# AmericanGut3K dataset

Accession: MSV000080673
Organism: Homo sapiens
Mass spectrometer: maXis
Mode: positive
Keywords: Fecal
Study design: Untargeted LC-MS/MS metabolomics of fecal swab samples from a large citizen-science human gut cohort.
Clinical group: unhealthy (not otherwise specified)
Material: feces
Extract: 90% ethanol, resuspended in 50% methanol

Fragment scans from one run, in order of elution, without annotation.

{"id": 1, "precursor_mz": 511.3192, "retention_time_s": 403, "peaks": [[89.0604,80],[133.0855,140],[177.1154,60],[227.2008,807],[228.2067,107],[255.2325,763],[256.2347,113],[465.3431,48],[500.3337,43],[511.3181,999]]}

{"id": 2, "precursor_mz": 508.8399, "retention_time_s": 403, "peaks": [[89.0599,121],[133.0869,120],[188.1027,45],[211.2079,49],[227.2006,999],[228.2042,224],[255.2328,840],[256.2336,146],[500.3297,46],[507.2939,46]]}

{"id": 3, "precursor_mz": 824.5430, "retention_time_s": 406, "peaks": [[255.2319,25],[256.2356,26],[595.3303,22],[820.5877,15],[824.5435,999]]}

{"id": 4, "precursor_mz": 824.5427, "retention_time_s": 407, "peaks": [[255.2333,26],[256.2367,21],[595.3313,25],[820.5905,15],[821.5969,13],[824.5441,999]]}

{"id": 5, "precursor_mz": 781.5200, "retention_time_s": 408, "peaks": [[779.5133,999],[781.5199,114]]}

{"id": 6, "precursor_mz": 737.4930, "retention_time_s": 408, "peaks": [[735.4867,999],[737.4927,110]]}

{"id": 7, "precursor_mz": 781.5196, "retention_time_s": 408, "peaks": [[779.5130,999],[781.5200,107]]}

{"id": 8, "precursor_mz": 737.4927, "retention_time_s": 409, "peaks": [[735.4870,999],[737.4928,105]]}

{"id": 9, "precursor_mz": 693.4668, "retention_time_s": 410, "peaks": [[691.4612,999],[693.4675,100]]}

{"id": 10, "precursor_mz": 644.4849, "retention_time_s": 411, "peaks": [[89.0599,46],[133.0865,49],[255.2325,999],[256.2359,179],[625.4532,103],[626.4571,35],[642.4788,341],[644.4868,31]]}

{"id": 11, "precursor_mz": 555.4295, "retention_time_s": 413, "peaks": [[255.2325,999],[256.2354,168],[537.4005,138],[538.4027,46],[555.4297,57]]}

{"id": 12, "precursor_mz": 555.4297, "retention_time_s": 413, "peaks": [[133.0863,39],[255.2322,999],[256.2355,178],[537.3994,216],[538.4041,70],[555.4296,92]]}

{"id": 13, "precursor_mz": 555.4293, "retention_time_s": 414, "peaks": [[255.2322,999],[256.2351,158],[537.4000,163],[538.4019,47],[555.4298,61]]}

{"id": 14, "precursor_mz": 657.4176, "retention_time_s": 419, "peaks": [[133.0874,26],[199.1345,13],[215.1233,17],[227.2032,32],[255.2356,12],[339.2558,58],[340.2497,17],[503.2849,20],[519.2732,33],[657.4183,999]]}

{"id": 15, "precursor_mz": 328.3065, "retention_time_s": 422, "peaks": [[109.1043,111],[121.0993,199],[152.1608,132],[186.2230,125],[217.2636,111],[281.3001,128],[291.2607,115],[310.3119,999],[311.3099,321],[312.2068,122]]}

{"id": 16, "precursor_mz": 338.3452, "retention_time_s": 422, "peaks": [[98.0650,104],[114.0895,76],[121.1063,97],[265.1334,122],[266.2929,84],[268.3019,999],[269.3018,323],[279.2331,79],[310.3224,173],[336.3095,196]]}

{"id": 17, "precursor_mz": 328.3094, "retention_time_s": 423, "peaks": [[85.1085,101],[97.1034,110],[107.0869,143],[169.0927,80],[183.0977,78],[283.2689,78],[292.2910,78],[310.3130,999],[311.3171,80],[312.3362,411]]}

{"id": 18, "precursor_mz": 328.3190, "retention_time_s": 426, "peaks": [[122.1088,106],[186.2265,112],[266.2852,109],[280.2940,255],[292.3028,347],[310.3147,999],[311.3118,278],[312.3257,129],[326.3809,132],[328.3216,566]]}

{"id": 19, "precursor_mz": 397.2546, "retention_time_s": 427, "peaks": [[121.0961,46],[140.0813,51],[147.1236,59],[150.1339,51],[184.0530,57],[214.0907,51],[301.2922,49],[312.2793,54],[395.3535,110],[397.2557,999]]}

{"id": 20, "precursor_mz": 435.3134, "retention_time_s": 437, "peaks": [[79.0568,61],[98.9841,803],[133.0835,69],[151.1470,95],[177.1169,125],[197.2209,61],[227.2000,86],[317.2468,117],[377.2820,71],[435.3090,999]]}

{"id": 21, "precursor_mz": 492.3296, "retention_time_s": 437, "peaks": [[89.0602,98],[133.0854,43],[144.0761,43],[171.1372,131],[177.1130,56],[188.1058,46],[283.2638,999],[284.2668,261],[490.3171,38],[490.3914,264]]}

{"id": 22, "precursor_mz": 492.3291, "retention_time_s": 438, "peaks": [[89.0603,100],[133.0843,60],[144.0775,50],[166.0920,30],[177.1129,38],[239.2383,89],[254.1471,31],[283.2630,999],[284.2645,190],[490.3840,59]]}

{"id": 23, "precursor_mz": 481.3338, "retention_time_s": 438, "peaks": [[87.0436,45],[89.0597,183],[133.0853,137],[177.1118,164],[283.2634,999],[284.2684,203],[285.2716,40]]}

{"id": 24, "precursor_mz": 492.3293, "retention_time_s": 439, "peaks": [[89.0606,76],[133.0857,80],[166.0909,49],[188.1073,38],[221.1465,45],[239.2407,31],[255.2341,101],[283.2634,999],[284.2658,235],[490.3879,58]]}

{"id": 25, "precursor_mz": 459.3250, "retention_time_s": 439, "peaks": [[87.0469,38],[89.0597,171],[133.0854,246],[155.0978,34],[177.1128,72],[221.1401,50],[265.1642,35],[283.2639,999],[284.2652,154],[285.2713,31]]}

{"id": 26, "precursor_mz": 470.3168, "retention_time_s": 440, "peaks": [[85.1014,39],[89.0598,113],[133.0847,100],[144.0763,42],[177.1122,33],[232.1353,32],[239.2361,58],[283.2633,999],[284.2655,121],[470.3184,126]]}

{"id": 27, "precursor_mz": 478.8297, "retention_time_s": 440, "peaks": [[89.0596,128],[133.0847,93],[177.1133,61],[178.1101,36],[239.2435,47],[255.2352,57],[283.2636,999],[284.2653,175],[386.8812,31]]}

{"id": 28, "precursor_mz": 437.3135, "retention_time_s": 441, "peaks": [[89.0606,187],[90.0645,31],[98.9847,136],[131.0711,37],[133.0859,197],[177.1133,123],[239.2341,32],[283.2630,999],[284.2663,152],[309.1910,33]]}

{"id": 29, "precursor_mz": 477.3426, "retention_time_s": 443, "peaks": [[212.0982,80],[255.2309,999],[256.2329,133],[282.1450,70],[283.2620,344],[343.2691,78],[417.7279,104],[447.2154,75],[474.4088,148],[475.4057,104]]}

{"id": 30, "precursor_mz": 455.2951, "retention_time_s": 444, "peaks": [[75.0446,104],[89.0612,51],[173.1654,61],[202.1443,49],[214.9525,49],[314.2780,79],[316.2390,56],[408.3442,51],[453.3224,54],[455.2988,999]]}

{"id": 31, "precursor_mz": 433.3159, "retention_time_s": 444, "peaks": [[95.0854,60],[98.9845,389],[116.9946,72],[171.1456,62],[200.1523,48],[255.2312,999],[256.2314,160],[307.8617,49],[389.3434,52],[395.3613,68]]}

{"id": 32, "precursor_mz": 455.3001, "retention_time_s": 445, "peaks": [[150.1054,118],[196.9522,105],[225.1485,111],[226.0815,111],[283.2639,273],[332.0815,108],[365.3674,128],[395.7047,159],[396.0408,138],[455.3005,999]]}

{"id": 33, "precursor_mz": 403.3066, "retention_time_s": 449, "peaks": [[99.1109,54],[120.0801,108],[122.0762,68],[137.1334,135],[163.1019,57],[166.0865,137],[255.2373,122],[283.2626,999],[284.2680,297],[304.7897,63]]}

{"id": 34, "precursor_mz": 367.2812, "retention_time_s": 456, "peaks": [[171.1120,44],[179.1799,36],[192.1897,61],[223.1044,43],[232.1342,43],[365.1218,39],[365.2848,54],[365.3180,67],[365.3407,61],[367.2798,999]]}

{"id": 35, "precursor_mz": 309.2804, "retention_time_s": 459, "peaks": [[87.0420,60],[105.0705,66],[175.1354,66],[193.0823,62],[197.8687,62],[198.8696,64],[218.8677,47],[255.1230,69],[290.2850,49],[309.2820,999]]}

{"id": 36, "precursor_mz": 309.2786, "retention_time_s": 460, "peaks": [[79.0520,147],[95.0848,77],[97.0996,82],[107.0863,72],[121.0695,72],[131.0838,77],[164.1227,107],[212.8738,77],[292.9455,112],[309.2820,999]]}

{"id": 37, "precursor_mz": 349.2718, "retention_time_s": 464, "peaks": [[75.0443,57],[83.0842,55],[89.0585,62],[132.0603,70],[139.0751,62],[220.2170,62],[282.3167,81],[329.3177,92],[347.3464,117],[349.2740,999]]}

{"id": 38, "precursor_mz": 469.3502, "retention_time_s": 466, "peaks": [[81.0737,91],[134.1088,89],[165.1310,79],[171.0163,77],[175.1325,81],[289.2887,96],[347.3409,83],[406.3078,94],[440.8582,79],[469.3517,999]]}

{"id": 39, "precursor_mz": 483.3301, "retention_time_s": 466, "peaks": [[107.0511,83],[117.0917,60],[187.0762,70],[194.1109,97],[206.1159,112],[208.1331,124],[256.2686,70],[465.4156,79],[481.3450,999],[483.3285,323]]}

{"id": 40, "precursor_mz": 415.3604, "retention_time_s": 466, "peaks": [[111.1161,64],[151.0758,999],[152.0797,119],[165.0901,51],[176.0855,38],[177.0927,69],[191.1056,272],[205.1239,78],[309.2820,91],[415.3629,69]]}

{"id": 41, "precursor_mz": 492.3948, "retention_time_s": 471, "peaks": [[89.0602,171],[102.0658,32],[133.0855,181],[177.1105,75],[199.1287,39],[199.1711,35],[297.2786,143],[298.2841,31],[311.2951,999],[312.2969,124]]}

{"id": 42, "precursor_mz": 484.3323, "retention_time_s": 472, "peaks": [[81.0691,62],[89.0588,55],[133.0861,62],[267.2719,103],[311.2951,999],[312.2966,290],[351.2049,79],[481.2685,75],[481.3424,56],[482.3997,338]]}

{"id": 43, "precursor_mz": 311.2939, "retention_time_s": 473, "peaks": [[84.0888,71],[85.1001,140],[95.0859,79],[111.1133,71],[114.0908,82],[209.1871,74],[258.1734,99],[292.3052,85],[293.2802,99],[311.2921,999]]}

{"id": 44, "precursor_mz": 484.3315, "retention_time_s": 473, "peaks": [[85.1005,40],[133.0828,37],[267.2708,57],[311.2945,999],[312.3017,187],[351.2032,41],[377.2147,44],[482.4001,128]]}

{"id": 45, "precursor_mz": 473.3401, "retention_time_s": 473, "peaks": [[89.0604,248],[97.1033,30],[133.0856,252],[134.0877,32],[177.1130,145],[221.1418,39],[311.2951,999],[312.2991,176],[313.3015,54]]}

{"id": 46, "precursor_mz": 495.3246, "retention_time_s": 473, "peaks": [[81.0710,41],[89.0604,172],[133.0870,178],[177.1115,110],[178.1162,40],[267.2692,46],[311.2938,834],[312.2969,138],[362.2223,49],[495.3221,999]]}

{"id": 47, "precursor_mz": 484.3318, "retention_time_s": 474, "peaks": [[89.0608,99],[109.0996,61],[115.1139,42],[133.0880,32],[166.0907,71],[219.1246,55],[311.2946,999],[312.2958,206],[481.3514,37],[482.3977,163]]}

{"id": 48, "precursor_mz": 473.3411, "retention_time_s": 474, "peaks": [[80.0555,55],[81.0710,35],[89.0594,185],[133.0847,307],[146.0936,34],[177.1152,61],[311.2950,999],[312.2978,208]]}

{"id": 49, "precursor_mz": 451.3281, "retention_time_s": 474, "peaks": [[89.0602,281],[95.0832,34],[97.1007,37],[123.1172,37],[133.0848,134],[177.1118,152],[221.1369,105],[267.2631,53],[311.2948,999],[312.3012,267]]}

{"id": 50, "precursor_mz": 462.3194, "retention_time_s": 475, "peaks": [[81.0691,58],[89.0591,152],[95.0862,81],[121.1020,60],[133.0894,92],[221.1457,62],[232.1295,79],[267.2737,155],[311.2940,999],[312.2976,211]]}

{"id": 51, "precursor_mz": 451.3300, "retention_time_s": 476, "peaks": [[98.9859,132],[109.1020,94],[133.0891,160],[164.1057,104],[177.1123,132],[219.0734,86],[311.2952,999],[395.2231,86],[448.2931,89],[449.3462,99]]}

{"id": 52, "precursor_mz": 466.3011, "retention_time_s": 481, "peaks": [[83.0871,125],[126.0212,173],[163.1445,123],[208.0610,173],[217.1963,125],[227.2023,146],[340.2661,109],[464.2726,107],[464.3467,133],[466.2987,999]]}

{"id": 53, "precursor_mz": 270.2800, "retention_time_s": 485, "peaks": [[83.0838,26],[111.1185,41],[181.1752,28],[232.0219,20],[252.2677,43],[253.2687,23],[270.2778,999]]}

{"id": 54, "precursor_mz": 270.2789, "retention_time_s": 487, "peaks": [[83.0866,175],[110.1050,72],[111.1146,90],[159.1142,84],[250.2861,69],[251.1497,51],[268.2636,57],[270.2777,999]]}

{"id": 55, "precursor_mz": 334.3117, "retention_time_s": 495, "peaks": [[89.0605,100],[122.0972,38],[123.0833,107],[137.1283,48],[151.1121,71],[195.1218,131],[262.8899,71],[277.2310,86],[332.3329,97],[334.3074,999]]}

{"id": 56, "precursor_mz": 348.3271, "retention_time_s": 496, "peaks": [[86.0975,107],[209.1226,93],[274.1301,100],[320.3341,62],[345.1461,62],[346.3095,55],[346.3445,86],[348.3230,999]]}

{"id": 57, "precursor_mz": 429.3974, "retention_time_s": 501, "peaks": [[109.1012,999],[127.1136,128],[151.0800,82],[228.9985,54],[247.0152,59],[312.3125,52],[393.3728,68],[411.3917,73],[427.3015,193],[427.3472,71]]}

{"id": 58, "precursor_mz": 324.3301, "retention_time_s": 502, "peaks": [[97.1032,84],[99.1230,89],[137.1358,86],[186.2166,48],[255.2294,50],[265.2523,58],[266.2914,50],[277.7919,60],[284.2964,999],[285.2757,70]]}

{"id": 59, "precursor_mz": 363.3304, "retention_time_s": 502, "peaks": [[139.0924,236],[149.0807,220],[149.1064,566],[165.1253,213],[180.1031,252],[293.3080,244],[297.3320,260],[319.1975,205],[345.3286,999],[361.3091,213]]}

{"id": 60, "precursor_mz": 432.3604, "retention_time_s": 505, "peaks": [[98.9836,332],[151.0746,333],[164.0829,267],[165.0866,117],[189.0882,153],[191.1069,999],[192.1109,235],[414.3494,118],[415.3572,91],[432.3613,979]]}

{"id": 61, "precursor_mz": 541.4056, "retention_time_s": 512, "peaks": [[87.0450,55],[117.0928,53],[142.0272,162],[147.1170,48],[227.2014,57],[250.2511,44],[283.2685,38],[522.5007,51],[539.3882,135],[541.4064,999]]}

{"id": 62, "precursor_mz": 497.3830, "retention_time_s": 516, "peaks": [[87.0442,43],[98.9838,32],[121.1006,21],[155.8688,18],[159.0712,19],[160.0761,229],[177.1054,37],[178.1093,19],[495.3255,27],[497.3799,999]]}

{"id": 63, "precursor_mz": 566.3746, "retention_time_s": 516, "peaks": [[99.0814,89],[133.0891,105],[227.2017,495],[228.2035,189],[282.2743,167],[283.2612,153],[310.3112,160],[311.2930,156],[548.5051,98],[566.3693,999]]}

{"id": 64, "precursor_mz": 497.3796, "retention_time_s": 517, "peaks": [[98.9841,147],[135.1188,30],[139.1483,29],[145.1067,31],[160.0762,50],[177.1077,36],[222.1462,32],[285.1935,34],[494.2162,42],[497.3848,999]]}

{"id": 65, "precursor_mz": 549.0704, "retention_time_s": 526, "peaks": [[108.0857,129],[117.0910,999],[118.0968,104],[146.1123,111],[171.1376,183],[175.1329,587],[227.2017,176],[233.1747,169],[255.2350,195],[311.2940,179]]}

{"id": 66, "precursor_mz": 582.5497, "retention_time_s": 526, "peaks": [[121.0965,42],[252.2703,208],[264.2695,999],[265.2722,261],[282.2798,239],[546.5217,78],[564.5350,718],[565.5411,262],[566.5353,63],[566.5662,68]]}

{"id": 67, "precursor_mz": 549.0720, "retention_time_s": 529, "peaks": [[87.0445,101],[99.0794,111],[108.0854,183],[117.0919,838],[137.1045,86],[146.1140,187],[175.1335,999],[204.1511,100],[233.1736,379],[311.3216,77]]}

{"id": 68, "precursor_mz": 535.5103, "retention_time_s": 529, "peaks": [[81.0715,133],[85.0994,214],[179.0951,148],[205.1968,136],[255.2251,175],[264.2705,241],[282.2800,398],[299.3074,193],[519.5002,127],[535.5086,999]]}

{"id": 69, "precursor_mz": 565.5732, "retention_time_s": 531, "peaks": [[264.2721,259],[282.2783,785],[283.2815,268],[299.3084,405],[309.3222,203],[310.3095,999],[311.3107,226],[327.3382,207],[562.5231,280],[565.5693,619]]}

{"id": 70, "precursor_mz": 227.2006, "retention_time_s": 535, "peaks": [[96.0906,40],[123.1167,39],[127.1166,35],[132.8831,29],[167.1780,51],[187.9889,53],[200.9715,42],[208.1711,58],[211.0114,32],[227.2033,999]]}

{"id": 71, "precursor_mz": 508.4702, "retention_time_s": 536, "peaks": [[123.1141,168],[227.1962,320],[236.2375,999],[237.2382,197],[262.2524,921],[263.2637,133],[280.2615,259],[490.4578,882],[491.4744,327],[508.4655,475]]}

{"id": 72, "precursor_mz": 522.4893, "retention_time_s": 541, "peaks": [[98.9823,79],[250.2556,174],[251.2575,83],[262.2527,999],[263.2565,246],[280.2454,74],[280.2650,100],[504.4801,484],[505.4772,259],[520.3854,54]]}

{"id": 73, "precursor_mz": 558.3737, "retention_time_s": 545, "peaks": [[124.0864,941],[171.1341,291],[262.2604,386],[283.2609,343],[293.2420,285],[496.4619,301],[525.4748,291],[542.4918,999],[555.4187,306],[556.5240,454]]}

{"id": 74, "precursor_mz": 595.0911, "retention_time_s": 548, "peaks": [[81.0322,242],[115.0766,263],[117.0904,999],[175.1336,975],[186.1263,295],[204.1554,213],[233.1764,287],[274.1981,199],[310.3128,494],[367.2735,199]]}

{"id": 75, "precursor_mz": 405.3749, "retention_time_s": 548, "peaks": [[85.1016,58],[111.0431,70],[124.0522,60],[137.0543,52],[149.0553,24],[151.0995,23],[177.0966,40],[178.0948,36],[403.3536,206],[405.3738,999]]}

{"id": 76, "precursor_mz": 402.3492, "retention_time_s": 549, "peaks": [[124.0522,68],[136.0523,196],[137.0604,557],[138.0660,83],[149.0937,73],[150.0676,59],[177.0908,154],[178.0983,36],[193.1129,34],[402.3501,999]]}

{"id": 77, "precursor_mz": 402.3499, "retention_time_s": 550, "peaks": [[121.0685,28],[136.0526,123],[137.0604,303],[138.0665,146],[149.0596,20],[150.0695,38],[163.0770,26],[177.0908,335],[192.1136,21],[402.3492,999]]}

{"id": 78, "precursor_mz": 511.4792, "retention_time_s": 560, "peaks": [[236.2382,470],[242.2482,359],[252.2668,249],[264.2686,999],[265.2744,307],[270.2774,383],[492.4779,700],[493.4807,234],[494.4919,777],[496.4145,166]]}

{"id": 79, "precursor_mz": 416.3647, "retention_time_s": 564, "peaks": [[123.0796,24],[150.0676,168],[151.0758,763],[152.0807,130],[164.0838,33],[177.0924,53],[191.1059,123],[192.1107,39],[205.1229,25],[416.3645,999]]}

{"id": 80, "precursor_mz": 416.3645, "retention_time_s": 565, "peaks": [[123.0815,34],[150.0679,142],[151.0755,688],[152.0807,103],[163.0756,24],[165.0925,26],[177.0917,63],[191.1076,168],[205.1236,43],[416.3655,999]]}

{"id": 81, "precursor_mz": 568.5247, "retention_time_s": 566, "peaks": [[264.2676,999],[265.2724,233],[282.2812,541],[283.2831,206],[310.3080,331],[520.5002,138],[550.5198,295],[551.5242,210],[565.5680,252],[566.5688,163]]}

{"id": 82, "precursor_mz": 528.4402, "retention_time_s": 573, "peaks": [[135.1198,95],[227.2056,114],[250.2539,194],[251.2590,258],[264.2669,170],[265.2681,169],[270.2352,73],[507.4978,428],[508.4998,173],[528.4406,999]]}

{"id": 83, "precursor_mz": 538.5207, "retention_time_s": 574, "peaks": [[256.2606,321],[262.2578,95],[264.2669,345],[282.2810,717],[283.2812,205],[520.4592,111],[520.5118,999],[521.5106,300],[536.5798,249],[538.5145,796]]}

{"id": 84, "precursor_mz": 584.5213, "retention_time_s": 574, "peaks": [[252.2703,345],[265.2524,210],[270.2835,136],[283.2636,366],[506.4891,148],[524.5032,999],[525.5078,303],[566.5145,376],[567.5143,109],[584.5194,309]]}

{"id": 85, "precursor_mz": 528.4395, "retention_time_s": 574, "peaks": [[250.2514,392],[251.2567,364],[252.2642,108],[264.2701,585],[265.2735,999],[269.2721,102],[282.2787,143],[507.4967,834],[508.5011,369],[528.4438,979]]}

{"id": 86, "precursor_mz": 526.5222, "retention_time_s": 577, "peaks": [[256.2588,306],[266.2846,176],[270.2786,221],[284.2946,308],[506.4918,342],[507.4917,195],[508.5096,999],[509.5123,372],[524.5078,225],[526.5238,759]]}

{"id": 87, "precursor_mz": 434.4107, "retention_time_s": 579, "peaks": [[98.9843,999],[116.9954,117],[434.4079,31]]}

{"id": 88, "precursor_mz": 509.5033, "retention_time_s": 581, "peaks": [[226.2167,96],[254.2476,819],[255.2547,266],[271.2753,184],[281.3036,169],[282.2792,914],[283.2820,282],[299.3014,206],[310.3152,222],[509.5087,999]]}

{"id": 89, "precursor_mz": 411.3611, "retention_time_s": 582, "peaks": [[83.0862,205],[97.0661,170],[109.0753,39],[149.1314,100],[158.1536,39],[188.9077,40],[205.1986,84],[215.1861,40],[339.2311,39],[411.3657,999]]}

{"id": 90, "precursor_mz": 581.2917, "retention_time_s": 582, "peaks": [[294.2652,167],[422.3088,131],[452.3641,999],[453.3576,531],[563.5130,147],[578.5175,174],[579.3827,177],[579.5179,187],[579.6985,115],[581.2971,124]]}

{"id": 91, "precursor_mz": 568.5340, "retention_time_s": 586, "peaks": [[282.2795,999],[283.2757,225],[310.3107,458],[326.2685,155],[327.3460,282],[547.5292,215],[552.5291,158],[565.4485,215],[565.5710,370],[566.4542,239]]}

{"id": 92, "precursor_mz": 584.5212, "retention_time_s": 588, "peaks": [[252.2693,327],[264.2647,185],[270.2788,354],[506.4996,161],[524.4980,999],[525.5054,221],[526.5090,159],[564.5360,157],[566.5187,271],[582.5516,183]]}

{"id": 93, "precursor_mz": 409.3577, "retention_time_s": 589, "peaks": [[125.1306,72],[174.1160,70],[186.1162,128],[187.1238,119],[188.1216,76],[199.1213,87],[213.1372,111],[372.0369,76],[394.3418,74],[409.3550,999]]}

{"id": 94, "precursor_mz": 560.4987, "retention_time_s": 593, "peaks": [[252.2645,125],[263.7858,71],[264.2683,999],[265.2737,68],[282.2784,224],[515.3164,90],[515.4240,52],[528.5101,57],[546.5238,542],[560.4982,619]]}

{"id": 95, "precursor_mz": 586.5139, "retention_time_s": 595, "peaks": [[133.1030,100],[192.0865,108],[298.3177,106],[371.8117,100],[524.5034,106],[566.5519,170],[569.4737,90],[584.4916,100],[584.5466,157],[586.5194,999]]}

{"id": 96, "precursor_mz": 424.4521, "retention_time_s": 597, "peaks": [[115.0775,42],[141.1607,42],[149.0842,49],[165.0928,65],[195.1203,59],[200.2139,45],[422.3156,68],[422.3637,57],[422.3860,74],[424.4492,999]]}

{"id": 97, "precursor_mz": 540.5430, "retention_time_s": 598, "peaks": [[252.2673,187],[264.2669,665],[270.2812,164],[282.2795,348],[520.5061,787],[521.5121,351],[522.5194,548],[523.5280,376],[538.5212,532],[540.5381,999]]}

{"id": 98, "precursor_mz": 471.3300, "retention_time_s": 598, "peaks": [[85.1051,89],[187.1187,78],[190.1304,81],[283.1718,143],[425.3961,81],[430.3952,119],[468.3628,89],[468.4224,113],[469.4109,116],[471.3277,999]]}

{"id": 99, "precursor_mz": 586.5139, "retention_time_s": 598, "peaks": [[182.9209,46],[221.2336,47],[252.2624,49],[413.9868,62],[566.5552,102],[572.5394,65],[583.4162,61],[584.5535,143],[584.9060,46],[586.5191,999]]}

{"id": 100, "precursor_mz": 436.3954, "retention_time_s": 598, "peaks": [[98.9848,999],[116.9948,211],[436.3970,225]]}
